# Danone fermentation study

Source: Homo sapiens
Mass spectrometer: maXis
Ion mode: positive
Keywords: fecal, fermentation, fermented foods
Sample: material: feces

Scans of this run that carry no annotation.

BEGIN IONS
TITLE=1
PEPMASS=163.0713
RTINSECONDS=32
105.0328 100
130.0389 33
95.0505 27
98.9750 18
152.0222 15
152.1263 13
END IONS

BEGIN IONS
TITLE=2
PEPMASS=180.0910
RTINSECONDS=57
180.0912 100
171.0861 99
162.0802 14
143.1058 11
166.0564 9
160.0642 9
97.0938 9
160.0286 9
151.0710 8
163.0708 8
151.0270 7
153.0735 7
125.0936 6
95.9744 6
98.9468 6
105.0301 6
106.0727 5
158.9752 5
END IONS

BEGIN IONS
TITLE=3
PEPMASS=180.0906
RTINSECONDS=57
180.0896 100
171.0852 95
143.1064 17
144.0620 15
147.0327 8
125.0969 7
162.0822 7
171.1146 6
168.0747 5
127.0080 4
163.1917 4
172.0820 4
173.0530 4
174.0129 4
123.0638 3
131.0581 3
168.0481 3
139.1179 3
END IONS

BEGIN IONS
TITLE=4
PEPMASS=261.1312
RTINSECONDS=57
180.0913 100
261.1280 74
171.0842 41
217.0724 29
125.0958 27
143.1056 23
171.0273 15
181.0961 14
143.0899 13
199.0633 13
243.0355 12
153.0085 11
235.0850 9
119.0835 8
173.0480 8
215.0305 7
155.0314 6
180.9829 6
END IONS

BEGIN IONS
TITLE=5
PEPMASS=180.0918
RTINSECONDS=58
180.0893 100
171.0864 97
143.1055 17
118.0485 8
162.0755 6
125.0965 5
169.0735 4
160.0526 4
172.0871 4
145.0445 3
109.0412 3
137.0563 3
98.9755 3
151.0682 3
166.0535 3
79.0544 3
126.0561 3
144.0611 3
END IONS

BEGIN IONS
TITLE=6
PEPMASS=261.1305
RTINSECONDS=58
261.1273 100
180.0910 69
143.1062 24
199.0634 8
171.0860 8
217.0777 7
181.0941 6
162.0605 6
125.0975 5
228.0049 5
189.0907 5
215.0363 5
159.0313 4
246.9140 4
232.7706 4
145.0011 4
157.0171 4
192.9934 4
END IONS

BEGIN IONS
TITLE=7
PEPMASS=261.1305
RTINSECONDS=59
261.1284 100
180.0936 42
143.1051 19
171.0871 17
173.0494 5
125.0923 5
191.0264 4
144.1191 4
167.0769 3
235.0779 3
162.9101 3
182.0775 3
143.0872 3
141.0249 3
225.0621 3
251.0946 3
203.0590 3
183.0967 2
END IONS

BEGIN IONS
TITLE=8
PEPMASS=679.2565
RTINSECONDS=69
365.1341 100
337.1042 63
366.1309 15
367.1432 9
339.1222 5
577.5424 4
432.1173 4
449.0533 4
597.5581 4
472.4230 4
526.5377 3
615.3907 3
338.0987 3
361.0745 3
145.0507 3
559.0506 3
411.0033 3
143.1057 3
END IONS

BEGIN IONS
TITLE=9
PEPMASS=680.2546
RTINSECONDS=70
365.1360 100
337.1005 36
366.1396 32
367.1451 14
338.1074 12
149.0446 4
589.3170 4
368.1466 4
457.0508 3
575.8871 3
185.0974 3
410.1239 3
559.5327 3
211.0686 3
243.0971 3
657.8110 3
470.9160 3
261.0261 3
END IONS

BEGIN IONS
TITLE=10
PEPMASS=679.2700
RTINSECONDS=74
365.1342 100
337.1047 58
366.1395 31
338.1060 10
306.8138 7
422.8790 5
575.0712 5
178.0535 5
221.0891 4
337.9961 4
367.1434 4
443.0952 4
365.0653 4
544.4685 4
314.2635 4
446.9920 4
610.5865 3
163.0724 3
END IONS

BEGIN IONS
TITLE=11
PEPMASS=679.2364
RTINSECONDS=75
365.1374 100
337.1054 33
366.1352 18
338.1126 12
366.0029 5
367.1439 4
442.9761 3
214.1299 3
440.9670 3
113.0270 3
471.0352 3
337.1520 2
552.9911 2
609.3838 2
468.8216 2
339.1086 2
565.9600 2
478.1914 2
END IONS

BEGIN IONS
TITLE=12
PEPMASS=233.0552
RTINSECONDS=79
209.0698 100
105.0333 41
182.9839 36
218.0761 35
148.9933 31
195.0821 31
179.0014 28
188.0666 28
197.0057 28
197.0474 27
83.0474 26
225.0467 26
206.0184 24
215.0270 24
175.1023 20
163.0811 19
231.0530 19
END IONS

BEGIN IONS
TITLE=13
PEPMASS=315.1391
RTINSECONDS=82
149.0597 100
150.0631 14
105.0336 11
151.0634 2
149.0213 2
277.0006 2
266.9870 1
234.9881 1
END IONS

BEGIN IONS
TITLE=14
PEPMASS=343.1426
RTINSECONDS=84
163.0751 100
105.0335 33
164.0786 10
138.1000 4
331.2075 4
106.0349 3
219.1505 3
235.0268 3
253.8524 3
253.8851 3
164.0490 2
123.0330 2
161.9946 2
308.2785 2
280.0817 2
325.1376 2
217.8627 2
245.0604 2
END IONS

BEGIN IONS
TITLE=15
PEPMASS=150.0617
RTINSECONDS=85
105.0317 100
106.0364 32
77.0426 25
103.9604 15
89.0569 14
104.1170 14
146.0270 10
END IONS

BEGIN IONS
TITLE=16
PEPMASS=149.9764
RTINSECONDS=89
105.0341 100
149.9794 61
106.0352 44
135.0491 30
89.0598 20
118.9357 14
116.9716 12
END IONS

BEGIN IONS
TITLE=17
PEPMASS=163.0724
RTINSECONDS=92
163.0740 100
105.0329 42
140.0429 15
149.0493 14
76.0068 10
78.9865 9
84.0435 8
135.0532 8
103.0649 6
134.0558 6
106.0363 5
125.9795 5
END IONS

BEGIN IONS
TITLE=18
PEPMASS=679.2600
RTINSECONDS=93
365.1367 100
337.1041 36
366.1398 15
338.1096 12
365.0993 6
368.1470 4
348.9800 3
367.1498 3
493.7663 3
309.1410 3
317.1081 3
353.4309 2
504.0084 2
475.4391 2
321.0795 2
443.4601 2
511.0354 2
513.1069 2
END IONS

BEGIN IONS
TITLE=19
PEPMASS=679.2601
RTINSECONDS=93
365.1358 100
337.1031 39
366.1393 24
338.1075 3
255.1302 3
626.7335 3
363.1893 3
208.0652 2
259.9945 2
474.0182 2
467.1606 2
339.1129 2
291.1089 2
367.1391 2
490.8540 2
634.5577 2
387.0600 2
189.0538 2
END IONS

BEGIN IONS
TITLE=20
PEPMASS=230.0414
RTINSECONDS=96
230.0402 100
105.0336 18
209.0634 17
215.0281 13
95.0501 12
116.9941 10
161.0191 9
171.0524 8
219.0156 8
137.0620 8
193.0736 8
197.0829 7
199.1299 7
141.0102 7
170.1614 6
216.0240 6
145.9293 6
206.9325 6
END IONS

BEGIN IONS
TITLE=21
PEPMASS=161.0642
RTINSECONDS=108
161.0654 100
105.0335 10
113.9637 8
150.0675 8
140.0520 7
97.9680 6
118.9403 4
END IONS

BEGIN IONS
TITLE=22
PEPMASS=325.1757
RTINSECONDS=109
207.1120 100
219.1488 86
268.0663 83
219.0254 79
244.0702 79
132.0691 76
273.0225 76
187.1112 74
315.1788 74
307.1345 69
316.3820 69
225.1143 64
291.9073 64
103.0397 62
219.0810 62
245.0901 62
243.0686 59
137.0608 57
END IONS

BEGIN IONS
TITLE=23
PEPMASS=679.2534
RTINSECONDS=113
365.1345 100
337.1053 89
366.1396 31
338.1121 18
365.0872 7
348.1456 7
602.9792 6
201.0029 6
339.1160 5
417.0812 5
485.9070 5
225.1132 5
429.9318 5
445.4804 5
556.4992 4
220.1016 4
294.2028 4
510.1763 4
END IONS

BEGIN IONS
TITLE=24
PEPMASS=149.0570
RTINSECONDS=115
149.0589 100
105.0306 16
106.0412 4
121.0935 2
126.0445 2
140.9558 2
77.0358 2
123.1160 2
122.0209 2
110.0063 2
95.0463 1
END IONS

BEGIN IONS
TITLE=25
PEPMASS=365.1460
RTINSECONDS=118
347.1617 100
251.0638 71
197.0081 47
283.9492 45
359.1656 45
105.0326 44
347.1930 42
360.9336 41
337.2696 39
135.0527 38
301.9266 38
205.0203 36
209.0986 36
215.0083 36
291.0790 36
304.1608 36
308.8842 36
363.1653 35
END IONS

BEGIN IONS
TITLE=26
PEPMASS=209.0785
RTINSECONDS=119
209.0798 100
149.0591 27
123.0454 7
185.0164 7
166.9832 6
105.0385 6
170.0515 6
202.0800 5
143.9957 5
166.0427 5
176.0257 5
191.1339 4
114.9493 4
193.1421 4
127.0736 4
181.9579 4
184.1193 4
168.9292 4
END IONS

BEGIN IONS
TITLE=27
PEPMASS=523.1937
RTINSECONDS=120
337.1048 100
338.1082 21
209.0790 18
282.0882 18
368.0442 9
342.2221 8
521.2133 8
406.5010 8
292.0359 7
303.0971 7
504.5151 7
79.0534 6
215.0798 6
366.9784 6
406.8517 6
339.0888 6
229.0289 5
258.0377 5
END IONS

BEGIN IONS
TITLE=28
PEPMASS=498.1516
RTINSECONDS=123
185.0811 100
498.1540 69
281.0995 24
209.0832 16
227.0902 16
153.0555 12
167.0714 10
317.1298 10
347.1296 9
298.0282 8
317.0860 8
85.0290 8
154.0595 8
345.8228 7
318.1259 7
228.0952 6
186.0885 6
259.0688 6
END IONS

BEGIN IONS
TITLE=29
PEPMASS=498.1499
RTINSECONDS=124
185.0797 100
498.1505 89
153.0534 18
227.0915 18
495.1456 17
154.0586 17
178.0589 14
281.1083 12
186.0847 11
139.0345 10
317.1272 10
293.1096 9
372.1128 9
194.0546 8
485.5410 8
133.0519 8
232.0750 8
253.1308 8
END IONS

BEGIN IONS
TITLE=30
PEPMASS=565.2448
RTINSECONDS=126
251.1273 100
337.0961 28
252.1277 18
365.1350 14
251.0816 12
216.0261 8
348.0630 8
409.1019 8
301.0681 7
327.0453 7
445.0982 7
250.9776 6
423.6924 6
245.1006 6
143.1077 6
230.0655 6
481.6698 6
499.5828 6
END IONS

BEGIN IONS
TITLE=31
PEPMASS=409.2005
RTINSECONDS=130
409.2045 100
391.1989 36
181.0645 7
241.1432 5
126.0671 5
251.1328 5
162.1094 5
371.0239 5
392.1805 5
278.1655 5
322.1137 5
289.1013 4
313.1312 4
269.0752 4
146.0616 4
407.1355 4
183.0590 4
374.1637 4
END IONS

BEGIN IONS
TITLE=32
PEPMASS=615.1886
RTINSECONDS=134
337.1023 100
338.1085 19
301.0703 14
339.1140 11
302.0759 6
190.0509 4
220.0377 4
310.9763 4
266.0276 4
285.0966 3
414.1575 3
300.9887 3
448.3842 3
528.6072 3
307.1172 3
436.1484 3
450.0168 3
584.9752 3
END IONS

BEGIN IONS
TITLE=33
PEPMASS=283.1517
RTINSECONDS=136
283.1494 100
265.1425 14
281.1429 9
113.9681 8
179.0721 7
105.0413 7
211.1026 7
123.0467 7
281.1685 7
220.0507 6
98.9770 6
247.2338 6
249.1361 6
125.0891 6
247.1304 6
196.0953 6
99.0418 5
178.9468 5
END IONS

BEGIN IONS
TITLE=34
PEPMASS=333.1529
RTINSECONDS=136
149.0592 100
333.1550 17
150.0623 16
105.0331 4
106.0409 4
265.0782 4
105.0459 4
252.0751 4
219.0398 4
290.9845 4
289.1640 3
261.0864 3
209.0431 3
160.9908 3
161.0574 3
127.0739 3
191.0597 3
313.1120 3
END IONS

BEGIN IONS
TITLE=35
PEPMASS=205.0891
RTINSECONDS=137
205.0914 100
183.0785 11
148.0583 10
163.0285 8
189.0378 8
190.0077 7
195.0468 6
158.9716 5
108.0866 5
140.1051 5
141.0944 4
105.0337 4
135.0778 4
160.1111 4
124.9916 4
171.0258 4
97.0627 3
163.1133 3
END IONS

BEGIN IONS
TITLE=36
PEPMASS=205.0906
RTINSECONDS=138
205.0897 100
163.0271 13
161.0653 7
105.0289 6
183.0758 6
126.0447 6
195.0313 6
165.1261 5
165.0860 4
180.9987 4
178.0560 4
151.0265 3
160.0513 3
182.9480 3
139.0550 3
182.0116 3
160.9922 3
END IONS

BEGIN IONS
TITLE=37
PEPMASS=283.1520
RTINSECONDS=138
283.1498 100
281.1349 14
265.1393 8
149.0581 6
128.0435 5
261.0563 5
263.0767 5
123.0701 5
266.0912 5
86.0930 5
144.0734 5
143.0929 4
268.0797 4
92.0504 4
209.9940 4
85.0284 4
243.0706 4
244.0745 4
END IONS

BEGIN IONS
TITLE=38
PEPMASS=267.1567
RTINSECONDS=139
267.1574 100
197.0150 14
249.1132 14
249.1389 14
95.0519 11
109.1019 11
209.1308 11
187.1478 11
215.0197 11
205.0718 11
116.0730 10
95.0843 9
219.0587 9
136.9300 8
123.0844 8
83.0230 7
181.0210 7
161.0162 7
END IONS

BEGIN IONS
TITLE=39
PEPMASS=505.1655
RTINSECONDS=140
505.1651 100
372.0616 15
272.8712 12
253.1009 9
139.0416 9
291.1307 9
335.1066 9
115.0583 8
359.0765 8
228.0680 7
306.9775 7
355.6973 7
165.0594 7
177.1048 7
283.0285 7
213.0953 7
123.0045 7
127.0406 7
END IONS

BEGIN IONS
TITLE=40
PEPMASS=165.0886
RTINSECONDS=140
165.0869 100
105.0317 17
155.0681 8
107.0412 6
141.0616 6
103.0506 6
106.0334 5
148.0555 4
149.0574 4
END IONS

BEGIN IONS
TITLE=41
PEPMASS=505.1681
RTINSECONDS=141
505.1687 100
365.1311 26
337.1026 20
366.1393 13
181.0471 12
238.9336 12
373.1162 11
399.9227 11
119.0475 11
224.0555 11
176.0848 10
368.1521 10
293.1408 10
413.0463 10
424.1193 10
160.0778 9
180.0576 9
207.0616 9
END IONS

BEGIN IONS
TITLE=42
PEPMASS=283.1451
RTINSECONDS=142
264.9378 100
215.0347 94
265.1392 86
187.0721 84
105.0321 78
151.1092 78
281.1382 76
167.0705 72
249.1397 70
263.2463 68
146.0235 66
195.0785 64
150.0667 62
205.0855 58
236.0731 58
234.0465 56
98.9718 52
137.0939 52
END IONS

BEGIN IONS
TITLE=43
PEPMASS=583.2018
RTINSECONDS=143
267.1570 100
583.2034 68
337.1035 55
338.1091 12
457.7347 11
580.1745 11
261.1052 8
268.1562 8
281.1454 7
363.0719 7
339.1776 7
333.1301 7
177.1127 7
360.2285 7
186.2105 7
500.1206 6
173.0719 6
479.2434 6
END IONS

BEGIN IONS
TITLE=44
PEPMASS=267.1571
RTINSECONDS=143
267.1548 100
245.0745 8
95.0469 8
125.0970 7
209.1164 7
249.1154 7
251.1303 5
195.0547 5
142.8214 5
231.1369 5
262.0566 5
221.0561 5
165.0902 4
201.9109 4
233.1195 4
221.0314 4
193.0861 4
216.9562 4
END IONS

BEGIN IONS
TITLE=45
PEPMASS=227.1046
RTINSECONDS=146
227.1069 100
205.0951 19
183.0792 18
149.0604 16
121.1006 14
161.0639 13
145.0205 11
209.1132 10
210.1281 9
84.9617 9
188.0343 8
133.1048 8
207.0516 7
105.0387 7
191.0997 7
203.0738 7
208.1317 7
98.8766 6
END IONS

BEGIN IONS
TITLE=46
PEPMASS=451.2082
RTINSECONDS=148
393.2109 100
233.0797 75
231.0546 63
347.1466 52
377.8561 49
356.1159 48
230.0529 45
239.1190 42
249.0567 40
250.0674 38
387.1553 38
449.1601 37
158.0738 35
167.0704 35
140.0450 34
144.9915 34
147.1147 34
320.1739 34
END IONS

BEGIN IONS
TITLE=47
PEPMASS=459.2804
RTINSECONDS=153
459.2828 100
133.0856 68
177.1140 62
89.0600 45
221.1384 26
415.2396 16
371.2325 13
131.0672 10
87.0346 8
457.1496 8
300.0727 7
380.1006 7
91.0806 7
441.1983 7
149.1020 7
195.1279 7
216.0975 7
247.1164 6
END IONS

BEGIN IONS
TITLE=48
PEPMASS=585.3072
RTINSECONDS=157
567.3063 100
337.1061 84
267.1588 31
569.3033 29
338.1133 27
365.0401 26
283.1426 25
568.2576 25
409.0984 23
157.0907 22
267.0645 22
146.0791 22
339.1262 22
361.2697 22
249.9799 21
345.1854 21
182.0795 19
319.1169 19
END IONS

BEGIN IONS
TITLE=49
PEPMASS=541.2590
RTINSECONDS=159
541.2571 100
539.2639 78
181.0494 20
481.2736 16
398.1413 15
507.4908 14
337.1095 13
295.1175 11
241.0812 10
456.1621 10
119.0876 9
265.0495 9
179.0756 9
196.0350 9
313.0967 9
343.0995 9
423.1433 9
531.6982 9
END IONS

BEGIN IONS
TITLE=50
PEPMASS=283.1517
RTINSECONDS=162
283.1503 100
123.0405 53
181.0484 40
270.0636 29
281.1320 21
167.0710 17
225.1053 17
237.0306 14
124.0525 14
128.0984 12
197.0095 11
122.0568 9
151.0322 9
149.1339 8
122.0857 8
151.0780 8
159.1093 8
101.0565 8
END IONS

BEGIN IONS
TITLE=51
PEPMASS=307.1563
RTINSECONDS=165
164.0717 100
180.9937 98
215.0334 77
257.0941 77
204.0991 73
233.0250 73
277.1183 73
305.1319 73
180.1014 70
95.0852 68
255.0438 68
267.0668 64
167.1072 61
189.0824 61
97.1018 59
292.1482 59
181.0560 57
187.0665 57
END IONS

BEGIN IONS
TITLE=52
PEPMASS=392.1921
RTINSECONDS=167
260.1514 100
392.1881 63
261.1572 22
149.0634 15
233.0850 14
167.0669 10
305.0775 10
233.0600 10
263.1354 9
126.0964 8
249.0779 8
242.1397 8
338.0767 8
173.0819 7
219.0986 7
251.1330 7
260.0412 7
352.0373 7
END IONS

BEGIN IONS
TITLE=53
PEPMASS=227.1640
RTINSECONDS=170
209.1536 100
227.1664 62
127.1108 28
109.1008 26
151.1107 22
125.0950 20
123.0795 17
191.1428 17
169.1230 14
149.1336 13
173.1314 10
99.0447 10
133.0997 9
210.1551 9
123.1169 9
167.1385 8
152.1146 7
127.0762 6
END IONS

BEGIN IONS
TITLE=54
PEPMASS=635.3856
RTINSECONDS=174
635.3787 100
323.1472 52
89.0579 36
337.1019 35
133.0860 35
338.1131 24
221.1385 19
321.1786 17
325.2019 17
365.1452 16
131.0711 16
267.1542 16
321.1498 14
577.2230 14
382.2031 14
351.1771 13
632.2571 13
307.1492 11
END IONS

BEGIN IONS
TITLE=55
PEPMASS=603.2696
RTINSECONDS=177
415.1646 100
263.0805 36
245.0714 32
416.1680 20
227.0600 15
417.1693 4
181.0518 3
246.0717 3
209.0512 3
433.1778 3
264.0835 3
289.1031 2
281.0916 2
365.1312 2
337.1062 2
569.2007 2
228.0629 2
265.0839 2
END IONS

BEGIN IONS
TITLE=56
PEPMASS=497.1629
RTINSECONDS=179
497.1611 100
107.0512 17
213.0719 10
438.1519 9
367.0914 8
187.1100 8
281.1596 7
148.0508 7
309.1668 7
271.0840 7
267.0685 6
138.0982 6
165.0096 6
217.1439 6
292.0664 6
297.1191 6
476.1465 6
181.0517 6
END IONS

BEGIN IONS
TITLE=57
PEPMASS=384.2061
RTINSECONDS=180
384.2057 100
89.0606 6
381.6977 5
144.0786 5
133.0858 3
177.1125 3
210.1151 3
382.1896 2
188.1042 2
373.7134 2
166.0895 2
232.1344 2
233.0680 2
373.2158 2
179.1144 1
258.1382 1
325.1773 1
123.0433 1
END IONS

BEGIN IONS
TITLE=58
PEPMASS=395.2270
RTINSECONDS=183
89.0593 100
133.0850 61
166.0899 40
188.1049 40
144.0765 36
177.1119 36
210.1151 28
221.1382 13
155.0993 11
175.0942 11
283.1718 10
102.0667 9
232.1253 9
80.0553 6
199.1253 6
124.0810 6
178.1182 6
134.0896 6
END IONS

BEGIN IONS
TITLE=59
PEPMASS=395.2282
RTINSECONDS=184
89.0581 100
166.0890 81
133.0863 76
177.1129 57
144.0780 45
188.1036 35
124.0821 26
283.1752 23
393.2391 21
210.1199 20
131.0648 17
384.2279 16
221.1415 16
393.2074 13
285.1150 12
350.1799 12
211.1276 12
204.0628 11
END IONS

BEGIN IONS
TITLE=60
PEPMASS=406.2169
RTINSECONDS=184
406.2184 100
89.0599 13
166.0908 8
210.1154 6
403.7118 6
232.1292 6
177.1094 6
188.1045 5
133.0840 5
404.2175 5
149.0574 5
395.2315 4
218.1056 4
320.1069 4
126.0901 3
223.0824 3
309.1867 3
233.0368 3
END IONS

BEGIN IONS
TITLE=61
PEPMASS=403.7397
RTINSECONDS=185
133.0874 100
188.1028 66
166.0891 65
337.1050 63
402.1352 62
395.2341 59
89.0585 58
267.1046 58
259.1571 51
90.0585 46
401.2151 46
136.0737 44
309.1438 44
349.2468 44
207.0552 43
401.3033 42
203.0859 38
240.1089 38
END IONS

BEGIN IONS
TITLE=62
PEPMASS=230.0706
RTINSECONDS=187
230.0704 100
105.0330 50
215.0235 28
197.0121 18
149.0593 13
179.0023 13
150.0633 12
225.0671 7
181.0387 6
163.0282 6
207.0536 5
106.0368 4
160.9913 4
145.0169 3
198.0157 3
212.1003 2
95.0491 2
77.0376 2
END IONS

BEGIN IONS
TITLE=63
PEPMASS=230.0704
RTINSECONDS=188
230.0703 100
105.0330 59
215.0231 27
149.0586 22
197.0125 17
150.0620 13
179.0020 9
163.0269 8
160.9918 7
181.0384 7
207.0521 6
225.0643 6
106.0371 5
216.0246 2
145.0179 2
212.0974 2
95.0481 2
100.9911 2
END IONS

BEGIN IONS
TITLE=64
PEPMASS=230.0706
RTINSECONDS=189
230.0714 100
105.0335 57
215.0206 35
197.0117 27
149.0606 25
150.0655 22
225.0649 13
179.0011 12
106.0381 8
160.9920 7
207.0530 6
181.0358 4
145.0140 4
208.0524 4
212.1021 3
213.1057 3
163.0280 3
199.0018 3
END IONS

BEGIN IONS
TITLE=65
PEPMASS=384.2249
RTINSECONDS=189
259.1423 100
384.2277 80
282.0823 19
260.1453 10
185.1053 6
83.0840 6
247.0910 5
285.0680 5
200.1273 5
170.0844 5
287.1282 5
230.0714 4
177.1150 4
184.0996 4
296.0959 4
367.1301 3
283.0577 3
281.1296 3
END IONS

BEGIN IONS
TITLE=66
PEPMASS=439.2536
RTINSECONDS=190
233.0784 100
89.0592 29
133.0848 27
166.0891 18
177.1127 16
210.1210 11
188.1005 10
144.0752 8
437.2500 7
232.1348 7
199.1219 6
155.1019 5
283.0292 4
437.2199 4
439.2562 4
283.1769 4
265.0081 3
221.1411 3
END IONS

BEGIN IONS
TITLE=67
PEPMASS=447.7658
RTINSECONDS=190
89.0596 100
233.0761 100
133.0852 89
210.1171 75
166.0917 74
177.1157 71
235.0842 62
234.0824 56
276.1507 51
144.0785 48
447.7660 47
439.2574 40
428.7647 39
439.7556 37
243.1526 33
221.1393 33
134.0920 27
188.1045 24
END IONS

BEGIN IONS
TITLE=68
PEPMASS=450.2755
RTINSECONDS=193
89.0599 100
177.1116 82
133.0854 76
221.1409 30
124.0814 26
199.1256 26
146.0923 22
80.0539 21
155.1013 19
164.1060 17
233.0721 14
102.0670 14
439.2494 9
149.0801 8
344.1570 7
107.0667 7
309.1898 7
441.2789 7
END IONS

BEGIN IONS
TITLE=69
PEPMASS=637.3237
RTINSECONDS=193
637.3237 100
344.1726 61
343.1671 25
345.1756 12
469.2555 8
512.2396 7
271.1422 5
285.1609 5
470.2621 3
329.1509 3
211.1210 3
270.1354 2
284.1505 2
323.1417 2
269.1277 2
513.2356 2
510.2244 2
225.1425 2
END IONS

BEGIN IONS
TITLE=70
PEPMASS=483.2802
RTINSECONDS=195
133.0856 100
89.0592 95
166.0886 73
144.0789 43
177.1136 42
199.1214 36
210.1162 25
221.1349 21
254.1462 20
361.1872 19
188.1040 19
232.1306 18
175.0928 16
155.1017 13
139.0707 13
481.2708 12
463.2543 11
265.1534 11
END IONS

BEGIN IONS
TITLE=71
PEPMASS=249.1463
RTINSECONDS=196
249.1453 100
215.0197 12
105.0346 11
83.0858 9
202.0921 9
232.1280 9
209.0773 9
225.0953 8
163.0901 7
167.9173 7
153.0703 7
228.1120 7
179.0040 7
145.1029 6
178.0902 6
117.0925 5
217.0323 5
172.1236 5
END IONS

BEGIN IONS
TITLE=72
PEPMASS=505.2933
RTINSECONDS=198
133.0857 100
89.0589 87
188.1024 64
177.1110 23
144.0768 22
210.1169 21
199.1210 21
503.3193 19
166.0909 18
267.0585 17
221.1383 15
286.0681 13
379.1185 13
256.0958 12
295.6856 12
446.0181 12
283.1807 12
498.9641 12
END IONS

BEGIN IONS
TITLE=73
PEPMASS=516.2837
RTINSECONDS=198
516.2823 100
505.2875 10
211.1687 10
188.1053 10
513.2692 8
89.0582 8
193.1558 7
87.0456 7
505.7938 6
285.0581 5
133.0809 5
232.0656 5
290.0709 5
395.1240 5
240.1286 5
305.1726 4
461.7666 4
155.0803 4
END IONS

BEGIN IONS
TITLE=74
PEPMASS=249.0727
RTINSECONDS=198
129.0531 100
249.0711 46
247.0854 9
130.0584 8
161.8936 8
146.0464 8
133.0585 7
237.0437 7
173.0554 6
143.0894 6
188.0792 6
98.9814 5
148.1154 5
175.1136 5
187.0196 5
225.0445 5
230.1484 5
194.1031 4
END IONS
